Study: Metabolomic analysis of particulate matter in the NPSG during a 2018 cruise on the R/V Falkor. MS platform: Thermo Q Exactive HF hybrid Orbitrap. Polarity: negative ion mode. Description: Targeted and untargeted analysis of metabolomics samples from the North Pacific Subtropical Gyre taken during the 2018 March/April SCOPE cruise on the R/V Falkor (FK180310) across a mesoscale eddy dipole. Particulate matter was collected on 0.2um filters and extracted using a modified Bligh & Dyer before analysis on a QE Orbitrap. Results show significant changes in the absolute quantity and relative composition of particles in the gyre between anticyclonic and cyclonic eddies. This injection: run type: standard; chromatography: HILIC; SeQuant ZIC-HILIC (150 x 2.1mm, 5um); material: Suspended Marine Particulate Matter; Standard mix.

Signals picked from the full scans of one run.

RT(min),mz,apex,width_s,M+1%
19.20,135.982,9.7e4,12,-
19.21,136.051,7.3e5,16,-
19.21,125.035,4.3e5,4,-
19.21,142.962,9.4e4,10,-
19.21,165.041,8.6e4,8,-
19.21,166.054,8.1e4,7,-
19.21,200.094,7.9e4,22,-
19.24,157.015,1.1e5,13,-
19.24,196.062,8.9e4,7,-
19.26,111.936,1.3e5,27,-
19.27,89.023,1.1e5,16,-
19.29,129.091,1.5e5,20,-
19.29,60.974,1.4e5,37,-
19.29,210.078,1.3e5,16,-
19.29,135.030,8.9e4,4,-
19.30,99.044,1.3e5,10,-
19.32,61.036,1.8e5,5,-
19.33,183.067,1.1e5,12,-
19.35,61.009,1.8e5,40,-
19.35,85.028,9.0e4,8,-
19.36,103.039,1.2e5,9,-
19.36,157.015,1.1e5,20,-
19.36,159.030,8.2e4,7,-
19.38,60.967,3.5e5,17,-
19.38,60.957,2.9e5,16,-
19.40,76.003,1.7e5,6,-
19.40,151.050,1.4e5,25,-
19.40,61.004,1.2e5,6,-
19.40,127.039,1.1e5,10,-
19.40,76.969,9.6e4,6,-
19.41,147.030,8.3e4,9,-
19.44,164.082,1.2e5,17,-
19.44,200.057,1.0e5,8,-
19.44,203.057,8.4e4,6,-
19.47,94.963,1.0e5,6,-
19.47,249.970,9.7e4,15,-
19.47,255.100,9.3e4,7,-
19.50,188.057,1.8e5,16,-
19.50,96.959,1.7e5,29,-
19.50,143.070,1.0e5,29,-
